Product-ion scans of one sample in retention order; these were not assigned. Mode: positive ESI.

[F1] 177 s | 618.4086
88.0766: 2
88.1133: 100
119.0850: 2
397.2014: 1
531.2717: 9
616.4075: 1

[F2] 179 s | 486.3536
88.1132: 40
89.1177: 1
100.1141: 7
101.1133: 10
102.1250: 1
144.1060: 1
299.1591: 4
317.2489: 3
399.2621: 2
415.3481: 4
433.3925: 5
451.3818: 11
486.3531: 100

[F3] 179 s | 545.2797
165.0311: 4
183.0405: 14
229.0020: 33
321.2435: 1
379.1058: 11
435.1690: 100
545.2800: 49

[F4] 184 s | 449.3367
59.0630: 100
102.1321: 2
104.9917: 4
147.0174: 2
150.0201: 1
212.1356: 2
243.0137: 2
315.2224: 5
320.1871: 2
366.2129: 2
367.2802: 39
389.2506: 6
389.2657: 11
405.2630: 2
407.2661: 6
414.3194: 2
414.3438: 3
431.3407: 5
431.3885: 3
431.4120: 1
432.1775: 1

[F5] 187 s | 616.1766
281.2489: 1
282.2497: 1
317.2672: 1
318.2720: 1
498.1512: 1
557.1620: 10
563.4938: 1
581.5068: 1
599.5151: 2
616.1754: 100

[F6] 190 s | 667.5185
309.2102: 17
323.2261: 22
341.2437: 1
370.3544: 1
383.2470: 3
607.4951: 23
667.5173: 100

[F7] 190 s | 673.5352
329.2429: 100
367.2814: 18
389.2626: 5
613.5038: 3
673.5334: 64

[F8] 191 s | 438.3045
89.0598: 1
113.0012: 10
133.0827: 2
169.0256: 70
239.1505: 7
253.2494: 1
350.3074: 1
397.2255: 2
397.2837: 2
397.3127: 1
403.3219: 1
421.2701: 100
421.3534: 4

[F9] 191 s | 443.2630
309.2101: 21
323.2253: 100
324.2213: 1
341.2354: 3
383.2486: 17
383.2818: 5

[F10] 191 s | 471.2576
165.0249: 1
272.2710: 1
301.1383: 1
323.2215: 1
323.2523: 1
327.2898: 4
328.2932: 24
329.2342: 2
411.2675: 1
411.2972: 2
413.2628: 15
413.2867: 1
418.3619: 1
435.2865: 1
436.2895: 17
436.3836: 4
436.4174: 2
454.2995: 6
454.4032: 1
471.2568: 100

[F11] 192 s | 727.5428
309.2075: 11
323.2246: 15
383.2522: 9
443.2659: 16
607.4939: 27
667.5168: 100
668.4023: 1
727.5398: 9

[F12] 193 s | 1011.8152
309.2099: 6
383.2360: 2
401.2546: 1
620.4891: 1
635.4803: 2
653.5120: 3
667.5166: 80
727.4231: 1
727.5381: 9
951.6053: 2
951.7000: 7
951.7798: 6
1011.8024: 100

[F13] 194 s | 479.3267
59.0632: 15
88.0779: 1
88.1134: 100
89.1167: 23
309.2108: 3
323.2295: 3
383.2577: 1
402.2307: 2
413.2628: 1
419.2232: 3
443.3000: 2
443.3483: 2
443.3955: 1
461.3941: 2
479.3243: 67

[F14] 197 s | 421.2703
84.0832: 3
88.1130: 7
89.1179: 3
99.1154: 3
113.0016: 23
151.0828: 3
169.0254: 100
177.1025: 2
177.1088: 3
256.9992: 9
321.1361: 10
326.0399: 1
338.2058: 7
338.2396: 4
379.2288: 3
403.2983: 12
403.3493: 4
421.2711: 98

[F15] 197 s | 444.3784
59.0630: 34
74.0980: 11
88.1127: 3
102.1255: 4
165.0820: 2
185.1187: 1
310.2007: 4
310.2181: 2
315.1817: 12
323.2178: 3
323.2334: 4
324.2242: 17
363.3607: 7
381.3716: 14
384.2310: 5
399.2341: 2
409.3605: 2
427.2399: 1
427.2641: 3
427.3012: 18
427.3864: 6
444.3798: 100

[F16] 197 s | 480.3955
59.0636: 7
60.0832: 2
88.1139: 79
89.1173: 30
90.1200: 3
102.1281: 1
164.0757: 1
169.0282: 1
197.0557: 2
373.0944: 2
393.2157: 2
393.2681: 8
403.3519: 4
417.3613: 2
420.1912: 3
420.2100: 2
444.4038: 1
445.3490: 5
445.3671: 4
463.3652: 12
463.3964: 6
480.3959: 100

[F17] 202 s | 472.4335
59.0651: 2
60.0894: 2
88.1116: 2
100.1144: 8
101.1102: 8
102.0930: 1
102.1283: 100
301.1368: 5
413.2654: 73
414.2694: 46
419.3747: 10
427.3093: 3
437.3212: 4
437.3928: 14
454.1805: 2
455.3980: 2
472.4329: 79

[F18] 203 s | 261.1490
98.9766: 100
99.9786: 42
102.1265: 12
107.0884: 25
134.0966: 4
140.0043: 27
140.9677: 7
141.0004: 11
141.0098: 20
158.9973: 12
159.0341: 19
159.9977: 15
160.0391: 35
200.0236: 13
220.1028: 23

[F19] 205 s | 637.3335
88.1147: 3
353.1916: 9
356.2099: 3
393.0818: 13
469.1106: 12
525.1469: 4
525.1716: 15
525.1955: 19
581.2419: 100
635.3023: 5

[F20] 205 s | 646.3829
210.0419: 3
219.1726: 3
239.1333: 2
256.1588: 1
270.1804: 3
382.1653: 1
382.1807: 3
413.2752: 2
428.2132: 3
584.2646: 3
605.3838: 1
646.3821: 100

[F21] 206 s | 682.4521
59.0620: 5
113.0963: 5
119.0865: 17
133.0633: 12
195.1206: 3
237.1632: 10
307.1084: 4
371.2277: 4
397.1900: 12
411.1832: 7
469.0966: 3
531.2757: 39
545.2534: 4
553.4208: 4
608.2382: 7
608.2800: 3
622.2184: 4
637.2925: 12
637.3200: 12
665.3400: 68
665.4143: 3
682.4589: 100

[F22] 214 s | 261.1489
88.1158: 7
98.9760: 100
99.9815: 19
140.0027: 39
141.0005: 20
159.0320: 35
160.0087: 10
160.0390: 10
177.0637: 10
200.0642: 11
200.9896: 24
201.0608: 23
220.1108: 6

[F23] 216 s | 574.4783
81.0715: 3
119.0890: 3
137.1346: 2
145.0961: 3
161.1300: 2
184.1421: 2
187.1516: 2
237.1906: 2
277.2174: 22
279.2317: 27
373.2899: 3
413.2660: 4
424.9506: 3
447.3370: 6
451.3535: 3
455.3730: 2
473.3662: 7
487.3564: 2
521.4512: 3
539.4379: 21
557.4516: 100
574.4728: 84

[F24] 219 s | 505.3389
59.0627: 12
115.0873: 4
133.0634: 1
134.0699: 3
149.0263: 1
261.9803: 1
338.2358: 2
429.3564: 1
429.3710: 5
447.3795: 3
469.3540: 5
488.2741: 2
505.3350: 100

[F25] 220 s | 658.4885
133.0645: 3
177.0905: 24
268.1812: 1
459.2562: 3
595.4020: 1
595.4380: 1
598.3018: 1
598.4261: 1
658.4880: 100

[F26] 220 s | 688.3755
105.0687: 13
111.0458: 4
133.0864: 13
184.0670: 5
245.0982: 4
285.1716: 8
391.1970: 3
391.2888: 22
411.1938: 3
413.2232: 5
431.2260: 41
503.3039: 36
549.2673: 13
551.2798: 40
625.4105: 4
625.4335: 9
626.4351: 4
628.3866: 4
671.3306: 55
671.3676: 7
671.4902: 16
688.3654: 100

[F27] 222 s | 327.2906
77.0424: 5
88.1143: 21
89.1161: 6
98.9854: 100
100.1115: 8
127.0898: 6
137.0261: 5
152.0626: 17
153.0713: 15
155.0827: 6
168.0595: 10
174.9920: 48
215.0223: 22
233.0369: 15
239.2339: 6
240.1841: 7
250.9989: 63
251.0441: 20
267.1270: 5
309.2764: 23
310.1689: 7
310.3089: 8

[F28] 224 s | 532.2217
119.0844: 2
147.0213: 7
147.1160: 2
165.0322: 4
210.9942: 2
223.0511: 2
229.0032: 3
279.1117: 2
305.0330: 3
335.1782: 5
361.0977: 9
403.2324: 3
413.2863: 2
417.1573: 73
469.9594: 3
472.2478: 2
473.2728: 2
497.3745: 3
515.3331: 4
515.3630: 5
515.4089: 3
532.2207: 100

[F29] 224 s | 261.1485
83.0041: 11
98.9744: 100
99.9799: 35
107.9708: 3
131.0875: 6
139.9999: 32
141.0008: 12
141.0480: 12
158.0066: 6
158.9888: 6
159.0007: 21
159.0364: 31
159.9989: 26
160.0358: 34
180.9767: 25
201.0428: 10
201.0631: 28
220.0576: 4
220.0985: 15
244.1364: 12

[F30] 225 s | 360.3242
88.1134: 7
102.1304: 2
105.0341: 18
119.0862: 1
123.0829: 1
149.1328: 3
156.9646: 1
159.1165: 6
163.0751: 58
174.9696: 2
179.0905: 3
197.1078: 2
213.0728: 3
240.9853: 4
325.2996: 2
342.3019: 2
343.0923: 11
343.1539: 25
343.2164: 2
360.3222: 100

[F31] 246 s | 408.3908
57.0725: 2
71.0876: 4
113.1326: 4
121.0280: 1
149.0234: 100
167.0337: 16
261.1488: 4
279.1588: 12
391.2845: 50

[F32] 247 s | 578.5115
100.1155: 2
173.1282: 2
261.2201: 2
277.2159: 2
279.2260: 3
280.2345: 2
293.2522: 2
307.2639: 3
321.2787: 3
417.3666: 4
419.3474: 5
435.3542: 6
449.3631: 7
461.3615: 2
463.3758: 3
479.3736: 15
525.4505: 5
525.4798: 2
542.4783: 3
543.4716: 31
560.4573: 4
561.4870: 100

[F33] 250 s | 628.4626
119.0857: 15
133.1010: 1
135.0815: 4
147.0601: 1
177.0907: 4
189.1623: 3
238.1061: 3
238.1586: 10
281.1361: 3
331.2980: 7
371.0999: 4
413.2661: 3
414.2634: 2
415.2393: 3
429.0802: 1
477.3559: 6
504.8089: 4
569.3104: 2
569.3547: 17
611.4282: 100
611.4824: 1
626.3996: 2

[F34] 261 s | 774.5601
184.0729: 17
756.5507: 63
774.5554: 100

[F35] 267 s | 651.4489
88.1124: 1
130.0297: 2
184.0716: 8
198.0874: 32
202.0682: 2
203.1481: 2
206.0906: 1
219.1740: 19
220.0776: 3
221.0831: 1
261.1136: 13
413.2754: 4
414.2777: 2
416.2518: 40
564.4143: 4
591.4448: 1
634.3039: 3
634.3597: 2
634.4005: 6
634.4305: 6
634.4941: 1
651.4546: 100

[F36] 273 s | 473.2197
57.0730: 1
117.0104: 2
129.0096: 1
147.0207: 16
147.1175: 4
159.0208: 2
165.0311: 7
210.9919: 5
215.0830: 2
225.0675: 2
229.0027: 6
287.0236: 1
305.0336: 7
361.0966: 17
361.1938: 2
387.1485: 2
413.2658: 1
417.1581: 100
473.2207: 46

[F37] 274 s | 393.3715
57.0725: 4
58.0775: 1
67.0544: 1
71.0872: 5
72.0912: 2
109.1017: 10
113.1327: 4
114.1362: 2
121.0271: 3
122.0338: 2
149.0233: 100
150.0267: 93
151.0285: 63
167.0340: 14
168.0371: 13
169.0398: 9
262.1574: 4
263.1564: 2
279.1665: 4
280.1652: 5
281.1602: 9

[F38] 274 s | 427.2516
88.1140: 7
102.1284: 2
149.0281: 1
164.9859: 11
179.0010: 20
180.9810: 1
185.1219: 1
194.9956: 1
205.0183: 1
247.0659: 11
261.0776: 3
329.1487: 3
340.2172: 3
410.4054: 3
427.2508: 100

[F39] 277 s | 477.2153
57.0724: 2
147.0204: 1
147.1167: 2
159.0801: 2
193.0399: 3
205.0389: 2
213.1632: 3
215.1424: 9
223.0506: 15
241.0613: 2
243.1746: 4
271.2053: 17
279.1144: 27
281.1338: 1
287.0225: 1
297.1261: 2
305.0335: 12
335.1768: 51
343.0842: 1
361.0963: 35
417.1587: 100
477.2158: 5

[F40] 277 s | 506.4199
88.1126: 84
265.0505: 2
321.0267: 8
377.0811: 11
377.1025: 6
377.1898: 9
433.1463: 18
489.2199: 13
489.3227: 15
506.4209: 100

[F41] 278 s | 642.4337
280.1206: 1
281.1220: 1
282.1252: 1
336.1809: 1
338.1887: 1
455.1351: 1
456.1313: 3
457.1342: 2
511.1819: 1
512.1935: 9
513.1976: 12
567.2496: 1
568.2581: 4
569.2593: 12
624.3220: 3
625.3218: 100

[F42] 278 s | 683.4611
223.0523: 1
272.2078: 1
279.1158: 1
280.1159: 1
335.1770: 1
336.1785: 2
337.1832: 2
453.1171: 1
454.1245: 2
455.1288: 2
500.4427: 1
509.1826: 3
510.1877: 10
511.1911: 16
565.2468: 1
566.2502: 7
567.2545: 17
621.3096: 4
622.3129: 18
623.3163: 100
624.4339: 2

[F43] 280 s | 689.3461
69.0464: 11
184.0782: 1
414.3020: 2
415.3026: 1
591.5080: 1
621.3132: 3
628.3215: 4
629.3234: 15
647.3403: 1
689.3448: 100

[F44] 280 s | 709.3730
88.1136: 100
89.1168: 27
621.3085: 4
622.3101: 1
643.2911: 1
707.1523: 6

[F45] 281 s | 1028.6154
335.1750: 1
391.2843: 2
509.1841: 5
565.2455: 8
621.3093: 100
638.3367: 35
1028.6104: 13

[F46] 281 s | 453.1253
128.0630: 1
129.0103: 3
141.0651: 1
143.0856: 1
147.0217: 1
159.0780: 4
175.0131: 2
187.0244: 1
187.0345: 1
195.0602: 1
205.0452: 4
223.0515: 22
239.0489: 1
241.0582: 3
279.1184: 4
397.0591: 18
453.1234: 100

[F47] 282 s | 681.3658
213.1635: 1
215.1433: 3
223.0523: 6
241.1961: 1
243.1738: 2
271.2063: 7
279.1151: 9
297.1257: 1
335.1775: 13
397.0602: 3
453.1221: 13
509.1842: 36
565.2468: 42
619.3311: 1
621.3081: 100
622.3160: 3
681.3735: 11

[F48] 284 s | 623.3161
223.0521: 2
224.0550: 2
225.0576: 1
271.2062: 1
272.2097: 2
273.2124: 1
279.1149: 2
280.1176: 2
281.1206: 1
335.1774: 2
336.1807: 2
337.1830: 2
434.1559: 1
453.1222: 1
454.1257: 3
455.1282: 5
509.1851: 1
510.1870: 10
511.1918: 20
566.2508: 4
567.2526: 17
623.3160: 100

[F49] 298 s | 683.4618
59.0624: 5
293.2133: 1
413.2590: 2
413.2742: 1
454.1097: 1
500.5028: 1
510.1864: 2
511.1875: 3
566.2599: 3
567.2419: 1
567.2574: 3
610.2661: 3
621.3029: 1
621.3241: 2
622.2839: 2
622.3182: 5
623.3129: 24
623.3694: 1
623.4366: 4
623.4605: 1
641.2942: 1
683.4640: 100

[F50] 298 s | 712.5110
59.0644: 1
88.1133: 11
89.1154: 1
119.0836: 1
184.0736: 1
250.1761: 1
322.2406: 1
322.3059: 1
413.2673: 1
414.2649: 1
621.3046: 3
630.4312: 2
630.4598: 2
644.3143: 1
652.3284: 1
694.3420: 1
694.3773: 2
695.3688: 1
710.2268: 1
712.5162: 100

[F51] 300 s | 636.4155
88.1112: 3
184.0728: 1
225.0302: 3
227.0461: 2
239.1522: 3
253.1983: 3
257.1891: 8
269.1930: 3
281.0838: 3
281.1312: 1
333.1570: 2
351.1803: 1
507.1453: 2
507.1808: 6
563.2044: 1
563.2297: 14
563.2601: 4
619.1775: 1
619.2933: 100
619.3668: 2
636.4106: 23

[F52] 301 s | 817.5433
163.1124: 5
179.1060: 8
184.0738: 1
219.1741: 24
308.1241: 2
346.1813: 1
364.1863: 4
470.2296: 11
503.2947: 2
508.2826: 1
526.2894: 10
576.2695: 4
582.3488: 5
632.3310: 14
688.3936: 39
697.5208: 2
713.4944: 3
744.4592: 21
757.5241: 1
782.5109: 1
800.5165: 19
817.5477: 100

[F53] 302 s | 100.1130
53.0396: 3
55.0568: 100
58.0693: 7
71.9429: 2
83.0877: 90
100.1143: 100

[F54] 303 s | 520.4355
88.0786: 2
88.1131: 71
102.1281: 2
130.1609: 1
133.0843: 2
184.0705: 2
265.1607: 1
357.2554: 1
369.3040: 1
386.2975: 2
391.1985: 2
404.3481: 1
414.2735: 1
421.2430: 1
433.2095: 1
433.2682: 1
502.3623: 1
502.3970: 1
503.2853: 3
503.3245: 7
520.4356: 100

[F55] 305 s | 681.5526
59.0634: 1
184.0752: 2
185.0783: 1
223.0499: 1
271.2062: 1
280.2748: 1
335.1693: 2
453.1358: 3
468.4759: 2
474.4634: 1
492.4816: 1
498.4883: 14
509.1854: 7
565.2451: 5
565.2759: 1
608.3939: 1
620.4672: 1
621.3066: 44
622.3126: 1
622.4751: 25
639.3295: 1
681.5500: 100

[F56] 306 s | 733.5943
124.9962: 4
184.0734: 100
282.2775: 43
455.3215: 5
592.5145: 4
638.1630: 3
675.5389: 70
698.5139: 16
715.5598: 3
715.5878: 14
716.5104: 19
716.5331: 15
716.5621: 3
731.2344: 4

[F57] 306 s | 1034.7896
413.2611: 45
413.2820: 9
414.2633: 32
638.4650: 6
643.2996: 30
643.3309: 4
643.3649: 8
644.2612: 16
644.2906: 48
644.3070: 12
644.3258: 23
697.4943: 12
697.5455: 12
856.5874: 18
895.2303: 100
973.1981: 19
974.7971: 10
1003.9726: 10
1034.8031: 23

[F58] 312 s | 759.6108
184.0733: 24
683.5483: 1
701.5587: 100
759.6119: 18

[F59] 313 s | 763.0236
143.1544: 5
184.0713: 5
219.1743: 2
540.4761: 14
541.4749: 3
580.4060: 3
616.1758: 41
664.4670: 17
665.4729: 6
701.5491: 3
702.4913: 7
702.5624: 3
704.5662: 14
720.5330: 7
723.5410: 58
724.5483: 11
725.5461: 7
731.5255: 4
732.0250: 44
732.5155: 5
733.0269: 7
763.0215: 100

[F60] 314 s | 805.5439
184.0729: 2
413.2664: 6
414.2689: 10
415.2725: 6
540.4752: 10
664.4651: 21
707.5690: 1
723.5380: 92
743.5233: 1
774.5114: 2
802.4966: 1
805.5409: 100

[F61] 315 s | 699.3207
146.9829: 2
184.0714: 17
420.2211: 2
516.4752: 26
522.1459: 4
595.1509: 11
595.1868: 21
639.1602: 100
639.1810: 46
640.4352: 10
640.4521: 19
640.4792: 2
654.4440: 7
657.1730: 7
682.3784: 4
682.4205: 9

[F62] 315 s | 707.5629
321.1132: 1
494.4887: 2
500.4837: 2
518.4996: 1
524.5019: 13
648.4933: 27
705.3017: 1
707.5665: 100

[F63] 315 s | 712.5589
86.0941: 1
88.1134: 2
184.0730: 45
500.4704: 3
500.4920: 3
518.4799: 1
529.4585: 1
529.4899: 2
540.4764: 26
541.4742: 8
596.3170: 1
653.4711: 8
664.4655: 45
665.4640: 5
665.4955: 2
682.9993: 2
683.5262: 4
694.5220: 3
695.5360: 2
701.5596: 100
702.5607: 21

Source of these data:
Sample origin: Homo sapiens
Study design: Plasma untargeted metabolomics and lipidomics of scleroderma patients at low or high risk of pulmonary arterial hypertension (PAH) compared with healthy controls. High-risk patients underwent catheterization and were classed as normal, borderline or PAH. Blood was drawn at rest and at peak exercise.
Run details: method: reversed-phase LC-MS, positive mode, QTOF; clinical group: healthy control; treatment: rest; material: plasma
Project: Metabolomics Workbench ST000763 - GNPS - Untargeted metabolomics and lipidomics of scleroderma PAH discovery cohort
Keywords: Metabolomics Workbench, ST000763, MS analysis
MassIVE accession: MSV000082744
